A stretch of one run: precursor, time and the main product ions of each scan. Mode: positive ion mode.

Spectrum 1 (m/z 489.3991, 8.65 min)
216.9141 54
226.9515 50
235.0567 51
270.9762 59
352.8886 47
374.8917 53
413.2619 58
429.1276 54
445.2753 61
457.5020 72
466.5697 100
474.3262 59
474.9027 43
487.3569 61

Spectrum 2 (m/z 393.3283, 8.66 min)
96.8824 26
117.0884 26
121.0270 29
121.0817 26
149.0245 100
150.0273 27
163.1539 31
167.0381 62
253.0974 38
255.2262 29
256.9075 31
259.0425 31
329.3224 28
350.2839 37

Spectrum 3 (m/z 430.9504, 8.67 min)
147.9326 20
158.9708 20
184.8935 17
226.9531 100
227.9535 28
262.9453 16
276.2987 15
345.0670 15
351.1186 15
362.9325 42
393.1994 17
406.3208 17
429.2438 15
429.2970 19

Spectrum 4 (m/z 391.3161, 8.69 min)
149.0246 100
167.0361 34
218.9966 19
223.1298 25
301.2143 18
331.1663 23
341.2622 35
346.0394 24
348.3271 24
371.0785 19
388.1878 19
388.9331 25
389.0991 21
389.1686 24

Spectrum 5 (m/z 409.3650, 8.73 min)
134.9997 72
185.1597 72
201.0455 53
270.9759 98
289.1424 87
294.1721 58
315.1799 60
329.2132 75
338.9498 85
369.1371 70
377.3140 64
392.0510 49
407.1746 100
407.2951 79

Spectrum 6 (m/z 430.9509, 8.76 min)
95.1040 23
142.0737 21
158.9669 25
226.9504 100
227.9528 21
234.0804 22
294.9389 57
313.1164 25
362.9289 44
375.2833 31
428.3430 21
429.1670 22
429.2289 35
429.2753 32

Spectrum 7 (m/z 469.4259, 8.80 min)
129.9891 79
266.9638 71
283.9107 59
297.0213 66
314.0144 66
316.7568 64
332.9673 64
336.9188 69
375.0707 76
399.1784 69
427.3051 62
467.2244 74
467.2812 100
467.7803 66

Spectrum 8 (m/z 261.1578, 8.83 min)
136.8567 75
162.0443 20
187.0515 88
191.0764 100
226.1564 82
258.0303 25
259.0788 57
259.1263 92

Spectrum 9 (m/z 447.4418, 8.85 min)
107.9665 48
226.9492 100
233.2710 90
242.9441 61
243.9362 56
243.9450 49
255.2601 53
310.0075 67
313.3068 67
314.3168 52
341.2355 48
378.1062 49
381.2907 81
403.1524 76

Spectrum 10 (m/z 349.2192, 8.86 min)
81.0956 58
160.1336 75
206.9740 100
218.1721 60
221.9951 49
228.1934 68
271.8731 35
307.2562 63
347.1758 54

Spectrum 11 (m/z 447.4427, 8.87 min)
107.0710 41
113.1289 34
127.1485 49
155.1804 33
157.1249 37
197.2254 100
198.2223 34
226.9472 61
313.3131 47
314.9957 33
381.2878 44
385.3845 44
405.3890 41
445.2140 38

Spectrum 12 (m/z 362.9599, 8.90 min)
116.9436 18
158.9642 48
190.9058 14
192.7745 5
195.1274 24
226.8872 18
226.9500 100
263.1507 23
301.2098 5
332.1654 11
360.1723 23
360.3611 20
361.1519 21
361.2343 17

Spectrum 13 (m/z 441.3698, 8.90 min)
135.0019 66
158.9661 45
173.1355 72
273.0490 57
275.1089 65
304.8748 57
390.9831 54
406.2107 77
413.0696 55
438.7881 100
439.2376 89
439.2926 63
439.3343 62
441.3668 72

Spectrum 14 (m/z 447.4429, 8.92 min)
117.0954 40
135.1058 46
156.1834 48
242.9243 44
243.9355 53
313.2985 51
313.3589 43
314.3107 43
338.9454 40
381.2948 100
382.3082 45
382.8415 52
391.2073 41
445.2980 48

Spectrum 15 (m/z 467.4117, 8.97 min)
193.0093 67
201.0675 52
207.2086 65
294.8918 56
312.0778 63
323.3067 63
331.9911 51
338.3483 60
362.9569 57
376.1272 56
381.9695 51
465.1626 100
465.3901 75
465.4674 51

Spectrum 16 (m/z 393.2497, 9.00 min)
135.0027 69
149.0204 33
167.0367 78
214.9068 100
226.9497 21
240.9122 71
243.9548 59
279.1557 60
288.0393 79
327.2472 67
345.2201 81
349.2174 72
364.9649 67
391.2068 83

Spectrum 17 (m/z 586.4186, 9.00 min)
158.9619 42
226.9545 78
226.9797 39
379.9030 38
430.9196 42
447.9138 40
447.9553 43
453.8614 46
554.9033 44
578.7612 44
582.8924 100
583.4094 61
584.3569 39
584.8812 43

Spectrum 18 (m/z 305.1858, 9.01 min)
151.1095 43
199.8108 43
221.0410 40
231.8625 6
286.0131 20
299.0649 20
303.1019 100
303.1568 35

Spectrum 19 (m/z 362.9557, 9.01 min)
158.9656 35
159.9684 12
223.1733 7
226.9522 100
227.9539 18
308.6908 13
324.9473 6
361.0483 13
361.0824 11
361.1205 14
361.1435 12
361.1920 17

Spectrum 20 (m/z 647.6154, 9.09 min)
128.9519 78
226.9526 72
250.2452 67
264.2651 73
376.9842 66
431.9364 79
528.0070 82
539.4171 70
583.3181 69
644.5224 67
645.6849 100
645.8720 93
646.0187 85
646.0591 78

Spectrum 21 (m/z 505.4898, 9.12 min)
113.1316 44
127.1504 45
186.8796 48
197.2222 100
232.2686 52
309.9787 42
313.3081 56
314.3101 43
401.9097 48
421.2256 67
437.2170 42
457.1581 48
465.2092 51
503.8131 57

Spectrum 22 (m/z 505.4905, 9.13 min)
99.1175 49
113.1314 67
117.0897 52
127.1548 82
128.1553 46
158.9431 55
175.1292 48
198.2301 52
252.1847 64
255.2731 100
313.3124 47
314.3192 98
314.9983 68
503.9514 59

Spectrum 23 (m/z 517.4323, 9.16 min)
135.0049 44
196.1290 50
203.0644 46
209.1119 44
233.1135 100
270.9743 56
314.9985 68
339.2123 48
381.3087 47
414.6882 48
500.7316 46
515.2890 63
515.3523 66
515.3846 65

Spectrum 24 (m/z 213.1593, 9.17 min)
115.0595 65
133.1088 62
170.0852 46
171.0967 52
184.0923 46
195.1187 100

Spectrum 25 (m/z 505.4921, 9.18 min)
119.1028 43
127.1460 63
197.2314 47
235.9436 46
255.2722 45
287.1382 51
352.9010 47
372.0970 53
421.2258 48
438.2414 61
459.2113 41
484.2512 65
502.3226 52
503.3101 100

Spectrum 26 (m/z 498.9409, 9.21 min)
158.9680 24
226.9530 100
317.0858 14
340.1440 17
362.9250 54
430.9156 76
431.0684 14
431.1056 13
440.2851 14
451.3733 15
458.9173 14
458.9523 22
495.2962 13
497.3772 23

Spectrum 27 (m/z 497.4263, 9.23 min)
186.1976 14
226.9530 100
227.9550 25
232.1627 12
353.0396 17
362.7824 16
362.9308 12
432.9297 12
454.6559 14
458.9259 17
458.9984 14
489.7980 12
495.2936 13
495.3407 18

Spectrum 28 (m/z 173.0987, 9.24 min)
87.9284 49
107.9686 91
108.0387 12
158.9910 65
160.0919 54
161.1218 100
171.1172 93
171.1458 74

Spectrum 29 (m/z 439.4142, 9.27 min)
155.0637 15
230.1780 18
235.2230 13
256.8934 13
271.0466 10
273.0619 18
370.1690 14
371.1728 16
389.2024 14
405.7452 11
437.0054 11
437.2345 100
437.2967 12
437.3841 11

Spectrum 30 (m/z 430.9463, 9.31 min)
99.9336 10
108.9175 9
158.9655 20
199.2207 8
226.9504 100
292.9574 10
294.9440 10
310.2815 9
311.2943 8
362.9315 24
428.2349 12
428.3073 17
429.2721 13
429.3181 33

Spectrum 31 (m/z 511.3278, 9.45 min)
122.0927 33
142.9381 100
158.9610 27
264.9906 34
318.0047 31
327.2008 24
377.9860 23
382.3354 29
478.3408 37
507.8062 26
508.2602 45
508.3474 47
509.2452 34
509.2541 32

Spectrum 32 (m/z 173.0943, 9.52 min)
107.0978 88
121.8994 78
135.8947 86
138.9787 100
148.9723 54
150.9803 100
157.8018 86
158.9813 20
159.1068 90
171.0603 66

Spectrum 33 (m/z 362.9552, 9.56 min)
75.9369 14
129.9868 11
158.9673 74
159.9662 11
195.1301 14
213.1486 9
226.7552 16
226.9517 100
227.9254 12
227.9554 15
294.9330 9
298.1541 13
343.0647 10
361.1476 36

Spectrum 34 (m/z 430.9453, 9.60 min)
158.9647 8
186.9425 8
226.9511 100
294.9390 28
295.9488 10
310.2758 7
311.3004 15
362.9283 57
364.9235 7
365.1288 10
390.8137 8
428.7294 7
429.3159 34
429.3791 8

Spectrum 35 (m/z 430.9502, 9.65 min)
158.9700 8
226.9517 100
227.9520 9
294.9570 10
362.9250 7
375.1981 6
428.1736 7
428.2354 10
428.3425 8
429.0841 7
429.1758 13
429.2217 10
429.3039 12
429.3475 7

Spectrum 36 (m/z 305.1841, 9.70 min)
128.9995 51
219.1696 58
256.7978 100
287.1015 51
303.1469 75

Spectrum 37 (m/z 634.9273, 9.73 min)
90.9906 18
155.0686 18
158.9673 37
226.9489 37
231.0603 18
271.0203 17
287.1452 19
362.9278 96
430.9108 100
431.9573 21
498.8922 43
631.4411 29
632.5100 19
633.4242 25

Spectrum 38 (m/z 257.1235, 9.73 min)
120.9891 98
192.7771 60
248.1282 83
255.1834 100

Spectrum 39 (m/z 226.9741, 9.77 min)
111.0776 8
143.9593 24
158.9642 100
167.1423 24
181.0823 29
183.0921 31
184.9859 22
194.1556 29
197.1114 40
204.0185 27
212.1358 26
223.9084 11

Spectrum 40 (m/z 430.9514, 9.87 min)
158.9673 16
176.9260 9
180.8035 9
187.0291 9
226.9530 100
227.9589 12
263.2823 9
294.9471 20
316.9401 9
362.9312 11
421.7401 14
428.2875 12
429.2352 9
429.3139 9

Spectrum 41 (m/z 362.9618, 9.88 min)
139.0509 11
158.9655 20
163.0510 14
226.9520 100
227.9546 9
228.0630 12
228.9624 6
269.7992 13
270.9805 7
294.9424 10
297.0891 8
305.1554 7
361.1469 25
361.1878 10

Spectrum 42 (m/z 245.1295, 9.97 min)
85.9338 17
148.1107 50
161.9121 26
175.9665 65
243.0508 50
243.0867 100

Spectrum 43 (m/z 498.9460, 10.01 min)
127.0695 34
196.1064 44
226.9536 100
227.0963 13
227.9487 20
317.3582 13
323.8465 41
362.9288 66
430.9189 29
433.0696 18
496.2967 20

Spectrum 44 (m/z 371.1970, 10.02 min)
112.0820 30
174.1811 18
197.9750 20
201.0443 22
208.2404 24
245.0246 19
246.0629 18
271.2456 18
307.0247 22
325.2013 20
325.3268 18
369.0316 18
369.2914 48
369.3843 100

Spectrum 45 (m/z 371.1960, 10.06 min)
165.9988 6
173.8503 7
255.1921 7
255.2313 7
268.2627 9
275.1464 7
324.3251 16
341.2707 6
359.1668 6
368.4274 23
369.2606 7
369.2999 22
369.3842 100
369.4261 32

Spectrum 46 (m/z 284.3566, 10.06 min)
120.9777 100
144.0937 48
152.0720 84
216.0132 69
240.2263 20
268.8583 8
272.2231 91

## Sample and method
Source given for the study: Homo sapiens
Acquired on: maXis
Title: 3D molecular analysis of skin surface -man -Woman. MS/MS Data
